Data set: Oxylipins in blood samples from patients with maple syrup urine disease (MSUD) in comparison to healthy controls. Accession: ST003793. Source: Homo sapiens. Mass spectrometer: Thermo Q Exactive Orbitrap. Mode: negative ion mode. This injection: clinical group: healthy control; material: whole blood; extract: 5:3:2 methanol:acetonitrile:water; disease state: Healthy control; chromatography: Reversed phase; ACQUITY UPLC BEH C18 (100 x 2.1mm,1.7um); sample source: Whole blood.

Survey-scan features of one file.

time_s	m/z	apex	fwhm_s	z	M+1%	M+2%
141	159.938	5.4e4	33	-	-	-
142	544.233	6.1e4	3	-	-	-
142	391.152	5.8e4	1	-	-	-
142	570.249	5.7e4	5	-	-	-
142	538.242	5.3e4	2	-	-	-
143	498.192	3.6e5	5	1	24	-
143	223.096	6.9e4	6	-	-	-
143	139.112	6.2e4	8	-	-	-
143	520.173	5.8e4	5	-	-	-
143	341.048	5.8e4	2	-	-	-
143	279.124	5.3e4	6	-	-	-
143	357.093	3.6e5	3	1	19	-
143	189.091	3.3e5	6	-	-	-
143	329.161	2.6e5	4	-	-	-
143	632.286	2.4e5	9	1	34	-
143	267.124	2.2e5	3	-	-	-
143	279.077	2.1e5	3	-	-	-
143	481.244	1.7e5	4	-	-	-
143	419.064	1.6e5	3	-	-	-
143	370.046	1.4e5	3	-	-	-
143	231.124	1.2e5	8	-	-	-
143	305.080	1.1e5	3	-	-	-
143	429.213	1.0e5	11	-	-	-
143	211.134	7.9e4	7	-	-	-
143	465.226	7.7e4	2	-	-	-
143	347.064	7.0e4	2	-	-	-
143	341.068	6.4e4	2	-	-	-
143	281.074	6.3e4	2	-	-	-
143	631.241	6.2e4	2	-	-	-
143	207.102	5.9e4	9	-	-	-
143	117.070	5.9e4	2	-	-	-
143	341.077	5.6e4	2	-	-	-
143	133.065	3.7e5	3	-	-	-
143	177.128	3.2e5	5	-	-	-
143	369.049	1.5e5	3	-	-	-
143	255.124	1.3e5	6	-	-	-
143	119.085	9.3e4	3	-	-	-
143	541.266	8.5e4	2	-	-	-
143	403.087	8.0e4	5	-	-	-
143	510.188	7.9e4	4	-	-	-
143	632.248	5.8e4	10	-	-	-
144	457.223	2.2e5	2	1	29	-
144	676.313	9.2e4	6	-	-	-
144	501.187	8.2e4	2	-	-	-
144	539.250	8.0e4	3	-	-	-
144	495.170	6.0e4	2	-	-	-
144	464.302	2.1e5	3	-	-	-
144	484.733	1.6e5	4	2	56	-
144	241.039	1.1e5	3	-	-	-
144	224.027	6.2e4	3	-	-	-
144	127.086	6.1e4	16	-	-	-
144	365.143	5.5e4	2	-	-	-
144	225.025	5.1e4	2	-	-	-
144	120.055	5.1e4	34	-	-	-
144	341.197	8.5e4	9	-	-	-
145	273.054	2.6e5	4	-	-	-
145	385.169	2.5e5	3	1	27	-
145	355.047	2.1e5	3	-	-	-
145	337.023	1.9e5	4	-	-	-
145	515.167	1.2e5	2	-	-	-
145	399.203	1.2e5	20	-	-	-
145	357.109	1.0e5	6	-	-	-
145	393.055	8.9e4	3	-	-	-
145	371.012	8.5e4	3	-	-	-
145	377.029	8.0e4	3	-	-	-
145	147.117	8.0e4	3	-	-	-
145	343.140	7.7e4	4	-	-	-
145	293.056	7.3e4	2	-	-	-
145	405.010	6.9e4	1	-	-	-
145	339.017	6.9e4	3	-	-	-
145	293.044	6.4e4	2	-	-	-
145	608.284	5.0e4	9	-	-	-
145	303.073	4.4e5	3	1	19	19
145	493.185	3.6e5	3	1	35	-
145	387.038	2.2e5	4	-	-	-
145	338.021	2.1e5	3	-	-	-
145	315.038	1.6e5	4	-	-	-
145	333.075	1.6e5	3	-	-	-
145	273.147	1.5e5	3	-	-	-
145	371.060	1.3e5	4	-	-	-
145	355.057	1.3e5	3	-	-	-
145	309.021	1.1e5	4	-	-	-
145	229.144	1.1e5	17	-	-	-
145	357.005	1.0e5	3	-	-	-
145	509.148	9.1e4	2	-	-	-
145	396.999	8.7e4	3	-	-	-
145	602.083	7.2e4	3	-	-	-
145	373.104	7.0e4	4	-	-	-
145	652.311	6.6e4	21	-	-	-
145	352.177	6.6e4	2	-	-	-
145	335.101	4.8e5	4	1	16	-
145	269.130	2.9e5	3	1	18	-
145	564.258	2.9e5	11	1	26	-
145	511.291	8.8e4	3	-	-	-
145	406.008	6.3e4	2	-	-	-
145	522.189	6.2e4	6	-	-	-
145	237.113	5.9e4	18	-	-	-
145	317.035	5.4e4	2	-	-	-
145	397.072	5.2e4	2	-	-	-
146	245.139	1.9e5	11	-	-	-
146	160.975	1.8e5	5	-	-	-
146	634.303	1.2e5	15	-	-	-
146	504.239	1.0e5	4	-	-	-
146	386.227	9.9e4	21	-	-	-
146	182.988	9.8e4	18	-	-	-
146	528.264	8.1e4	3	-	-	-
146	527.213	7.8e4	2	-	-	-
146	381.192	7.1e4	51	-	-	-
146	529.050	6.1e4	3	-	-	-
146	175.112	5.8e4	2	-	-	-
146	470.197	5.8e4	4	-	-	-
146	151.112	5.5e4	3	-	-	-
146	263.628	5.1e4	3	-	-	-
146	253.098	2.1e5	3	-	-	-
146	343.130	1.2e5	4	-	-	-
146	223.098	5.2e4	5	-	-	-
147	639.246	1.4e5	4	-	-	-
147	236.096	8.3e4	12	-	-	-
148	163.839	7.5e4	46	-	-	-
148	610.300	6.5e4	7	-	-	-
148	369.022	5.4e4	44	-	-	-
148	225.124	3.3e5	7	1	14	-
148	472.661	2.2e5	3	2	57	-
148	227.090	1.0e5	3	-	-	-
148	524.205	9.9e4	4	-	-	-
148	327.100	8.9e4	3	-	-	-
148	518.218	6.3e4	6	-	-	-
148	428.205	6.0e4	2	-	-	-
148	425.159	6.0e4	5	-	-	-
148	195.102	5.9e4	19	-	-	-
148	273.135	1.5e5	13	-	-	-
149	228.160	3.8e5	3	1	12	-
149	461.240	2.5e5	13	1	28	-
149	365.197	1.4e5	13	-	-	-
149	479.229	7.2e4	4	-	-	-
149	179.107	5.7e4	8	-	-	-
149	391.213	1.8e5	17	-	-	-
149	522.248	1.0e5	4	-	-	-
149	149.060	5.8e4	4	-	-	-
149	231.931	5.3e4	70	-	-	-
149	166.923	1.8e5	158	-	-	-
149	160.975	1.8e5	3	-	-	-
149	203.004	5.3e4	55	-	-	-
150	340.153	1.2e5	3	-	-	-
150	632.204	1.7e5	3	1	31	-
150	345.228	9.7e4	16	-	-	-
150	139.112	6.1e4	4	-	-	-
151	424.155	2.4e5	6	-	-	-
151	161.012	1.0e5	92	-	-	-
151	510.188	1.0e5	3	-	-	-
151	279.614	8.5e4	5	-	-	-
151	154.897	6.5e4	64	-	-	-
151	325.129	5.4e4	3	-	-	-
151	229.054	2.4e5	4	-	-	-
151	415.216	1.2e5	4	-	-	-
152	492.178	2.4e5	3	1	26	-
152	509.276	8.9e4	3	-	-	-
152	195.138	5.3e4	9	-	-	-
152	393.229	2.1e5	15	1	31	-
152	463.256	2.0e5	6	1	26	-
152	341.115	1.5e5	3	-	-	-
152	678.269	1.2e5	3	1	37	-
152	397.169	1.1e5	4	-	-	-
152	550.184	5.2e4	2	-	-	-
153	225.113	3.2e5	11	1	12	-
153	160.975	2.2e5	3	-	-	-
153	598.325	1.4e5	3	-	-	-
153	127.039	8.9e4	65	-	-	-
153	481.244	7.3e4	3	-	-	-
153	673.289	6.1e4	3	-	-	-
153	263.628	5.4e4	3	-	-	-
153	301.214	5.3e4	1	-	-	-
153	169.122	1.0e5	6	-	-	-
153	183.138	5.1e4	5	-	-	-
153	165.055	2.0e5	3	-	-	-
154	397.072	7.7e4	2	-	-	-
154	288.620	7.0e4	7	-	-	-
154	287.150	5.5e4	27	-	-	-
154	335.102	3.8e5	3	1	19	-
154	327.135	1.3e5	3	-	-	-
154	104.952	8.3e4	119	-	-	-
154	199.133	3.0e5	4	1	14	-
154	281.140	1.1e5	20	-	-	-
154	389.136	9.2e4	3	-	-	-
154	253.108	6.4e4	5	-	-	-
154	403.089	6.2e4	2	-	-	-
154	191.118	5.7e4	3	-	-	-
155	617.198	5.6e4	3	-	-	-
155	464.302	1.5e5	3	-	-	-
155	343.140	1.1e5	5	-	-	-
155	680.285	1.1e5	6	1	41	-
155	127.112	5.3e4	4	-	-	-
156	424.155	1.9e5	3	-	-	-
156	209.118	1.5e5	15	-	-	-
156	173.117	2.7e5	3	-	-	-
156	241.144	1.2e5	14	-	-	-
156	159.981	5.1e4	11	-	-	-
156	343.130	5.1e4	4	-	-	-
157	492.178	3.2e5	3	1	29	-
157	287.952	8.1e4	66	-	-	-
